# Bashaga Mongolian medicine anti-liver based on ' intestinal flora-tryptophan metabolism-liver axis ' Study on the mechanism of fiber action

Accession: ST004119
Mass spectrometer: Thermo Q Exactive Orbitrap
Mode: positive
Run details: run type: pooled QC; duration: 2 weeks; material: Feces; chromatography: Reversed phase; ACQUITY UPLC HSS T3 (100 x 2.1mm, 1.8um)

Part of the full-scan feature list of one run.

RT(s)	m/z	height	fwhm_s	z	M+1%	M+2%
409	237.185	2.1e5	9	-	-	-
409	230.140	2.0e5	17	-	-	-
409	412.233	1.9e5	11	-	-	-
409	201.235	1.9e5	76	-	-	-
409	175.112	1.8e5	17	-	-	-
409	395.294	1.6e5	15	-	-	-
411	391.246	2.0e6	15	-	-	-
411	295.227	2.0e6	11	1	19	-
411	423.326	1.9e6	13	1	35	-
411	670.364	1.9e6	9	1	31	-
411	337.253	1.9e6	6	-	-	-
411	277.216	1.7e6	15	1	19	-
411	371.240	1.3e6	9	-	-	-
411	331.248	8.2e5	9	-	-	-
411	358.331	7.7e5	11	-	-	-
411	408.294	7.4e5	6	-	-	-
411	484.267	7.2e5	6	-	-	-
411	228.269	6.8e5	35	-	-	-
411	631.359	6.1e5	11	1	40	-
411	603.364	6.0e5	9	-	-	-
411	200.228	5.4e5	17	-	-	-
411	471.347	5.0e5	13	-	-	-
411	689.401	5.0e5	28	1	53	-
411	407.329	4.6e5	9	-	-	-
411	443.316	4.6e5	11	-	-	-
411	200.229	4.0e5	19	-	-	-
411	377.263	4.0e5	15	-	-	-
411	661.405	3.9e5	13	-	-	-
411	758.453	3.6e5	13	-	-	-
411	302.186	3.5e5	19	-	-	-
411	409.296	3.5e5	9	-	-	-
411	364.233	3.3e5	11	-	-	-
411	244.227	3.3e5	28	-	-	-
411	500.343	3.2e5	11	-	-	-
411	306.191	2.8e5	17	-	-	-
411	274.274	2.7e5	19	-	-	-
411	497.324	2.5e5	11	-	-	-
411	503.371	2.5e5	15	-	-	-
411	531.366	2.3e5	15	-	-	-
411	205.123	2.2e5	11	-	-	-
411	507.368	2.1e5	15	-	-	-
411	716.369	2.0e5	15	-	-	-
411	324.202	1.4e5	28	-	-	-
414	124.087	2.0e6	9	-	-	-
414	409.347	1.2e6	11	1	39	-
414	299.258	6.4e5	15	-	-	-
414	415.188	6.3e5	19	-	-	-
414	281.248	5.5e5	11	-	-	-
414	279.647	3.6e5	9	-	-	-
414	263.237	2.8e5	24	-	-	-
414	123.049	1.8e5	37	-	-	-
416	263.164	1.4e6	9	-	-	-
416	441.373	6.6e5	15	-	-	-
416	112.520	3.6e5	22	-	-	-
416	397.310	3.2e5	22	-	-	-
416	386.327	2.4e5	17	-	-	-
418	293.211	1.7e6	11	1	17	-
418	498.328	1.2e6	13	-	-	-
418	424.282	1.1e6	9	1	25	-
418	419.331	7.6e5	9	-	-	-
418	374.327	6.5e5	7	-	-	-
418	342.337	6.4e5	7	-	-	-
418	284.331	4.8e5	17	-	-	-
418	199.976	2.1e5	31	-	-	-
418	203.143	2.0e5	17	-	-	-
418	225.030	1.6e5	24	-	-	-
418	174.149	1.6e5	15	-	-	-
420	313.274	1.5e6	9	1	23	-
420	526.302	2.2e5	9	-	-	-
422	369.243	1.9e6	9	-	-	-
422	394.278	1.8e6	9	-	-	-
422	439.321	9.9e5	11	1	40	-
422	417.296	5.0e5	9	-	-	-
422	393.315	2.8e5	9	-	-	-
422	470.364	2.6e5	9	-	-	-
422	197.096	2.5e5	7	-	-	-
422	355.285	1.8e5	9	-	-	-
425	411.326	4.1e5	13	-	-	-
425	239.165	2.1e5	9	-	-	-
425	209.096	2.1e5	9	-	-	-
425	195.081	1.7e5	17	-	-	-
427	358.368	1.5e6	9	-	-	-
427	473.363	1.5e6	9	-	-	-
427	200.201	1.3e6	9	-	-	-
427	417.337	7.8e5	9	-	-	-
427	552.403	2.2e5	17	-	-	-
427	449.326	2.0e5	9	-	-	-
427	657.360	1.5e5	11	-	-	-
429	496.340	2.3e6	9	-	-	-
429	493.293	1.7e6	20	1	28	-
429	511.304	1.4e6	20	1	27	-
429	459.348	1.3e6	13	1	29	-
429	339.290	9.8e5	20	1	25	-
429	475.282	9.7e5	20	-	-	-
429	484.266	9.4e5	9	-	-	-
429	533.286	4.6e5	20	-	-	-
429	118.123	3.2e5	61	-	-	-
429	441.300	2.7e5	35	-	-	-
429	197.154	2.5e5	17	-	-	-
429	426.344	1.7e5	17	-	-	-
431	466.336	1.1e6	9	-	-	-
431	326.378	7.2e5	9	-	-	-
431	488.317	6.0e5	9	-	-	-
431	485.250	5.4e5	9	-	-	-
431	427.321	5.0e5	11	-	-	-
431	409.310	4.1e5	13	-	-	-
431	360.228	3.8e5	80	-	-	-
431	890.495	3.3e5	11	1	56	-
431	714.390	2.7e5	11	-	-	-
431	307.227	2.7e5	11	-	-	-
431	314.342	2.6e5	7	-	-	-
431	437.305	1.9e5	24	-	-	-
433	381.315	1.5e6	11	1	33	-
433	399.326	1.5e6	11	1	29	-
433	644.422	1.4e6	17	1	40	-
433	219.175	1.3e6	11	-	-	-
433	409.347	7.6e5	11	-	-	-
433	331.263	5.7e5	7	-	-	-
433	207.175	5.6e5	11	-	-	-
433	189.164	5.5e5	9	-	-	-
433	403.336	5.4e5	7	-	-	-
433	263.201	5.3e5	11	-	-	-
433	201.164	5.3e5	11	-	-	-
433	318.706	5.1e5	7	-	-	-
433	203.180	5.0e5	11	-	-	-
433	219.211	4.7e5	17	-	-	-
433	149.133	4.6e5	11	-	-	-
433	245.190	4.0e5	7	-	-	-
433	135.117	3.9e5	15	-	-	-
433	215.180	3.7e5	9	-	-	-
433	233.190	3.7e5	9	-	-	-
433	195.175	3.5e5	9	-	-	-
433	205.159	3.5e5	9	-	-	-
433	193.159	3.5e5	11	-	-	-
433	231.175	2.8e5	11	-	-	-
433	221.190	2.5e5	7	-	-	-
433	287.201	2.4e5	7	-	-	-
433	331.708	1.7e5	28	-	-	-
433	191.180	1.6e5	22	-	-	-
433	273.222	1.5e5	15	-	-	-
435	255.232	1.3e6	17	-	-	-
435	296.637	1.0e6	9	-	-	-
435	276.123	7.7e5	9	-	-	-
435	165.091	7.6e5	9	-	-	-
435	113.572	7.3e5	7	-	-	-
435	348.230	7.0e5	9	-	-	-
435	347.222	6.2e5	15	-	-	-
435	267.137	5.6e5	11	-	-	-
435	297.634	4.3e5	9	-	-	-
435	326.693	3.6e5	9	-	-	-
435	285.129	3.0e5	13	-	-	-
435	239.237	2.5e5	7	-	-	-
435	287.650	2.3e5	7	-	-	-
435	333.243	2.2e5	9	-	-	-
435	138.055	1.9e5	70	-	-	-
438	333.204	7.2e5	13	-	-	-
438	506.197	2.9e5	11	-	-	-
438	551.240	2.7e5	9	-	-	-
438	504.309	2.2e5	17	-	-	-
438	299.126	1.7e5	48	-	-	-
440	277.216	1.3e6	17	1	25	-
440	683.507	4.6e5	15	1	37	-
440	371.258	2.5e5	9	-	-	-
440	289.216	1.8e5	15	-	-	-
442	728.406	7.3e5	20	1	36	-
442	491.275	7.0e5	20	-	-	-
442	275.222	6.9e5	7	-	-	-
442	325.238	6.6e5	9	-	-	-
442	183.175	6.2e5	9	-	-	-
442	275.201	5.2e5	13	-	-	-
442	291.195	4.4e5	11	-	-	-
442	663.356	3.6e5	11	-	-	-
442	132.035	3.0e5	65	-	-	-
442	309.206	2.9e5	9	-	-	-
442	385.347	2.9e5	11	-	-	-
442	189.127	2.4e5	20	-	-	-
442	155.010	2.2e5	24	-	-	-
442	125.987	2.1e5	33	-	-	-
442	746.489	2.1e5	20	-	-	-
442	733.361	2.1e5	26	-	-	-
444	296.146	1.3e6	7	-	-	-
444	237.221	1.2e6	11	1	19	-
444	519.326	8.8e5	9	-	-	-
444	306.152	4.6e5	9	-	-	-
444	310.238	3.0e5	11	-	-	-
444	184.074	2.6e5	9	-	-	-
444	370.189	1.9e5	11	-	-	-
444	367.336	1.5e5	7	-	-	-
444	104.031	1.5e5	11	-	-	-
444	162.055	1.4e5	28	-	-	-
446	358.283	5.0e5	11	-	-	-
446	522.283	1.5e5	9	-	-	-
448	443.352	1.5e6	11	1	28	-
448	349.235	6.3e5	9	-	-	-
448	309.242	5.1e5	13	-	-	-
448	344.280	2.4e5	9	-	-	-
448	483.309	1.8e5	13	-	-	-
448	109.516	1.6e5	59	-	-	-
451	443.183	2.4e6	11	-	-	-
451	329.269	1.4e6	11	1	24	-
